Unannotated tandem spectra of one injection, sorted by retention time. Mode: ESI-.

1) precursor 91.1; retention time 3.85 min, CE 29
mz,intensity
89.8,131
90.8,999

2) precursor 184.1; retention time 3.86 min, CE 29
mz,intensity
68.8,175
88.9,830
89.8,81
91.9,113
92.9,99
115.0,71
115.9,88
119.7,137
120.9,208
122.8,88
123.8,174
131.8,72
133.0,100
133.8,102
134.9,69
138.9,456
139.9,245
141.0,404
145.0,74
146.0,198
147.0,249
153.0,80
154.3,92
154.9,153
165.0,781
166.0,999
170.8,96
184.5,100

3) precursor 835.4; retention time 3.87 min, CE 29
mz,intensity
712.3,46
727.4,47
728.4,29
771.4,315
772.5,143
803.4,999
804.4,353

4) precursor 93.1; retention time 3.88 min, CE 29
mz,intensity
92.8,999

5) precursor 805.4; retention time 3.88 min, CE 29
mz,intensity
593.2,21
650.3,35
651.3,26
682.3,62
683.2,22
687.3,23
729.5,120
730.5,49
773.3,999
774.4,380

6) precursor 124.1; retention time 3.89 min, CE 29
mz,intensity
59.9,36
61.7,999
79.1,295
79.8,608
90.6,59
91.6,49
92.7,26
96.6,32
103.9,101
104.9,297
106.0,51
123.8,658

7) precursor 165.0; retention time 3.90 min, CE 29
mz,intensity
60.8,82
73.8,220
74.9,209
75.7,73
84.9,49
86.9,107
92.7,210
99.8,69
100.9,176
101.9,129
102.9,71
104.9,51
117.9,77
119.0,97
120.9,411
121.9,48
131.9,84
132.9,452
134.0,111
135.0,72
135.9,235
136.9,999
138.0,48
146.9,326
148.0,95
148.9,624
149.9,122
164.9,257

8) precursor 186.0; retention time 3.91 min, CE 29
mz,intensity
71.9,56
90.9,179
91.9,317
92.9,169
103.9,56
115.8,90
116.8,120
121.9,106
123.0,182
123.9,417
125.0,261
126.9,63
134.9,107
135.7,108
140.1,56
140.9,201
145.9,115
146.8,381
147.9,451
148.9,127
153.9,69
154.8,78
165.1,56
165.8,388
166.9,999
168.0,385
168.8,110
186.0,67

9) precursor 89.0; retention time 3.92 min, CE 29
mz,intensity
87.9,119
88.8,999

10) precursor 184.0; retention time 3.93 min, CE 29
mz,intensity
58.8,63
68.8,95
72.1,65
88.7,722
89.8,125
90.8,157
91.8,245
110.7,73
114.9,142
119.8,214
120.9,282
122.9,114
123.9,176
132.9,93
133.9,83
138.8,496
140.0,230
140.9,132
145.1,136
145.9,341
146.9,195
148.0,84
152.3,101
153.1,80
154.9,149
164.0,115
164.9,682
165.9,999

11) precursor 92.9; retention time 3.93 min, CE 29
mz,intensity
91.9,52
92.7,999

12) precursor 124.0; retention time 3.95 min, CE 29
mz,intensity
59.7,63
61.7,999
79.7,591
90.8,133
91.8,120
92.9,119
104.0,145
104.7,323
105.7,57
123.8,691

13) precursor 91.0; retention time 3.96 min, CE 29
mz,intensity
73.0,3
76.9,1
90.8,999

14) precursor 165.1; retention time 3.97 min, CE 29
mz,intensity
60.8,72
73.0,90
73.7,307
74.9,245
75.7,113
84.0,64
84.8,55
86.7,144
92.8,296
99.9,102
100.8,236
101.8,174
102.9,113
118.9,91
120.8,387
121.8,95
131.9,61
132.9,490
134.1,189
135.0,77
135.9,252
136.9,954
137.9,119
146.4,185
147.1,384
148.9,999
149.9,116
164.9,384

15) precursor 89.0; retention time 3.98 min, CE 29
mz,intensity
87.9,120
88.9,999

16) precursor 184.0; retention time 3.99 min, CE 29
mz,intensity
68.9,226
88.8,981
90.0,263
90.9,269
91.7,164
112.8,109
114.8,193
115.8,160
120.0,171
121.0,205
122.1,133
123.0,162
124.0,171
131.7,93
132.8,207
133.9,204
139.0,350
139.9,354
140.9,119
146.0,464
146.9,339
151.8,108
152.9,123
153.9,159
155.0,335
164.7,999
165.8,749
166.9,94

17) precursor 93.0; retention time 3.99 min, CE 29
mz,intensity
92.1,96
92.8,999

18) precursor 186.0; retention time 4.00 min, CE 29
mz,intensity
87.9,57
88.8,77
89.8,242
90.8,186
91.8,336
92.9,353
94.1,59
110.8,109
115.0,90
115.8,174
116.9,88
121.9,160
122.8,173
123.9,461
124.9,365
134.7,145
140.9,325
141.9,103
145.7,84
147.0,689
148.0,402
149.0,242
154.9,141
166.0,524
166.9,999
168.1,692
169.0,73
186.1,77

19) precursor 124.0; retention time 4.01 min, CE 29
mz,intensity
59.9,62
60.8,130
61.8,999
79.0,197
79.7,525
84.8,21
90.8,97
91.9,73
92.9,176
103.8,157
104.8,379
105.8,38
123.9,739

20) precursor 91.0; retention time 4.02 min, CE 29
mz,intensity
58.9,2
71.9,1
73.1,1
90.7,999

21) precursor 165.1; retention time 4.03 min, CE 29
mz,intensity
59.7,67
60.8,99
73.6,190
74.7,242
75.7,89
83.8,60
86.9,97
91.9,51
92.8,233
99.7,106
100.9,182
101.9,265
102.9,54
106.0,54
117.8,51
120.9,368
121.8,53
132.2,83
132.9,276
133.9,115
134.8,76
135.8,201
136.9,999
146.8,380
147.8,51
148.9,504
149.9,96
164.9,272

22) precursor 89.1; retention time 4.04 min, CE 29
mz,intensity
87.9,101
88.9,999

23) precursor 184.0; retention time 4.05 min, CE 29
mz,intensity
68.8,162
88.9,999
89.9,117
90.8,139
92.0,165
114.9,100
119.9,62
120.8,312
121.9,98
122.8,100
123.8,67
131.8,129
132.9,90
138.9,446
139.9,230
140.9,114
145.2,230
146.0,226
147.0,396
153.0,62
153.8,74
154.8,274
156.3,96
164.1,100
165.0,785
166.1,821
167.1,70
170.8,85

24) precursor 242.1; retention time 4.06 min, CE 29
mz,intensity
181.1,600
182.1,81
225.1,999
226.1,125

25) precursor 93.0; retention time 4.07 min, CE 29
mz,intensity
91.8,49
92.8,999

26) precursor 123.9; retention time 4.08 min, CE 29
mz,intensity
59.8,44
61.7,989
78.6,101
79.6,902
90.9,36
91.8,51
92.9,128
94.8,37
103.9,82
104.9,595
106.0,75
123.9,999

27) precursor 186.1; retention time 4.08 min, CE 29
mz,intensity
88.8,64
89.8,64
90.8,157
91.8,195
92.9,138
93.8,50
115.9,130
116.9,82
121.8,130
122.8,121
123.8,633
124.8,312
133.9,51
140.9,171
141.8,62
142.9,51
146.2,244
147.1,345
148.0,381
149.0,95
154.1,75
154.8,100
165.8,424
167.0,999
168.0,414
168.9,100
170.8,50
186.2,112

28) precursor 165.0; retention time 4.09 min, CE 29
mz,intensity
59.9,82
60.9,52
73.8,234
74.8,197
75.8,137
83.7,65
84.7,57
86.8,139
92.0,62
92.9,215
99.6,129
100.8,243
101.8,212
102.8,108
118.0,85
119.7,96
120.9,392
131.9,62
132.9,405
133.9,158
135.2,82
136.1,375
136.9,999
145.9,58
146.9,426
148.0,125
148.9,620
165.0,362

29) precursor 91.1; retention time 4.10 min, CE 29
mz,intensity
59.9,3
76.9,1
89.1,13
90.8,999

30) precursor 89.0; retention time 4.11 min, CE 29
mz,intensity
74.9,2
77.0,1
88.8,999

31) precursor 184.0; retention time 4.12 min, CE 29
mz,intensity
68.7,164
88.6,951
89.8,111
90.7,147
91.7,129
92.9,142
114.8,127
115.9,108
119.9,69
120.8,390
121.7,81
123.9,164
132.9,214
133.8,84
138.9,252
139.9,91
141.0,360
144.9,68
146.0,402
147.0,260
153.1,129
154.5,140
155.1,79
155.9,75
163.8,141
165.0,698
166.0,999
170.4,116

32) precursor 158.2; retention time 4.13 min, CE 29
mz,intensity
157.1,49
158.1,999

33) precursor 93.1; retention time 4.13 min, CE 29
mz,intensity
62.0,1
73.0,3
73.9,8
92.8,999

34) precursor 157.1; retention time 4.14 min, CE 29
mz,intensity
94.0,1
111.9,1
137.2,1
157.3,999

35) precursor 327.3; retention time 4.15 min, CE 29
mz,intensity
154.8,35
165.2,30
171.0,222
172.1,26
177.1,27
183.2,26
184.9,35
193.0,43
197.2,26
209.0,167
210.1,23
211.1,466
212.1,55
221.1,165
227.2,33
229.0,999
230.1,119
239.1,155
247.2,53
273.2,48
291.3,563
292.3,81
309.2,211
310.3,42

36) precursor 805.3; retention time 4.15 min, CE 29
mz,intensity
682.4,37
771.5,29
773.3,999
774.3,134

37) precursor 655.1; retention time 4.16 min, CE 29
mz,intensity
327.2,999

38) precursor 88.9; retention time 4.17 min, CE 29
mz,intensity
87.9,176
88.8,999

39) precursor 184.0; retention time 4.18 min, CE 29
mz,intensity
68.8,112
88.8,891
89.7,256
90.9,90
91.8,213
92.9,90
110.7,106
115.8,163
120.9,302
122.9,239
123.9,100
133.0,121
134.1,109
138.9,464
139.9,242
140.9,358
145.2,202
145.9,303
147.0,256
147.9,145
153.0,181
154.3,217
155.0,130
164.0,164
164.8,888
166.0,999
166.9,141
170.9,174

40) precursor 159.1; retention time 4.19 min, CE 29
mz,intensity
114.9,71
159.1,999

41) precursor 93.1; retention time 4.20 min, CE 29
mz,intensity
73.7,11
92.7,999

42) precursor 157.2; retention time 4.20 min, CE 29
mz,intensity
113.0,8
139.0,6
157.1,999

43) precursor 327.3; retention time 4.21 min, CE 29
mz,intensity
155.0,23
171.0,999
172.1,66
201.0,181
209.2,31
211.1,95
212.4,28
221.0,48
229.0,183
230.2,30
239.1,83
240.1,22
247.1,52
273.2,27
291.1,269
292.2,62
309.1,215
310.3,41

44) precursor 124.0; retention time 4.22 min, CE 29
mz,intensity
59.7,95
61.1,101
61.8,999
79.1,381
79.9,445
90.8,93
91.7,104
92.8,35
94.7,26
96.7,29
103.8,122
104.8,186
105.8,79
109.0,25
123.8,815

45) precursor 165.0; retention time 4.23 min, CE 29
mz,intensity
59.7,104
60.9,83
73.8,280
74.9,210
75.9,118
83.7,56
86.8,136
90.8,50
92.9,234
99.9,96
100.8,165
101.9,105
102.8,71
114.6,69
117.8,110
118.9,59
120.9,330
131.9,72
132.8,389
133.9,84
135.1,74
135.8,269
136.8,999
146.9,500
147.9,95
149.0,603
149.9,97
165.0,213

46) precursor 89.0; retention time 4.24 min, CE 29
mz,intensity
87.7,100
88.8,999

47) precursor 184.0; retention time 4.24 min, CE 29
mz,intensity
68.8,215
88.7,999
89.8,120
90.9,160
92.8,184
110.5,74
114.9,177
115.9,236
121.0,275
123.0,155
123.9,141
132.8,122
133.8,132
139.1,324
140.0,253
141.0,248
144.8,97
146.0,308
147.0,266
150.8,97
154.9,137
164.0,202
164.9,869
165.9,928
167.0,144
170.9,76
182.5,75
184.0,76

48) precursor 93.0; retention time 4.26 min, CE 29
mz,intensity
91.7,42
92.8,999

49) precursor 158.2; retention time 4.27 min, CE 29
mz,intensity
157.1,150
158.1,999

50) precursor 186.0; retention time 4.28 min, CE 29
mz,intensity
89.7,108
90.8,174
91.8,213
92.8,175
102.7,85
110.8,69
115.1,54
115.8,89
117.0,118
120.8,64
121.8,125
122.8,107
123.8,350
125.0,144
134.8,103
135.9,62
140.9,159
145.9,210
147.0,422
148.0,423
149.0,207
152.9,57
153.9,92
155.1,88
166.0,409
166.9,999
168.1,439
186.1,81

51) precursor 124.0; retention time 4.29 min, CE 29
mz,intensity
59.7,81
61.8,877
79.3,276
79.9,412
90.8,115
91.9,104
92.9,122
103.8,123
104.8,416
105.6,28
123.8,999

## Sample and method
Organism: Nicotiana tabacum
Preparation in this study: Lyophilized leaf (6 mg) extracted in methanol with recovery standards on a MicroLab STAR system; split for LC and GC. LC-MS on Thermo LTQ in positive and negative ion modes.
Method: LC-MS negative ion mode, Thermo LTQ
Strain: White Burley
Material: leaf
Study: M-CMV infected Nicotiana tabacum
Accession: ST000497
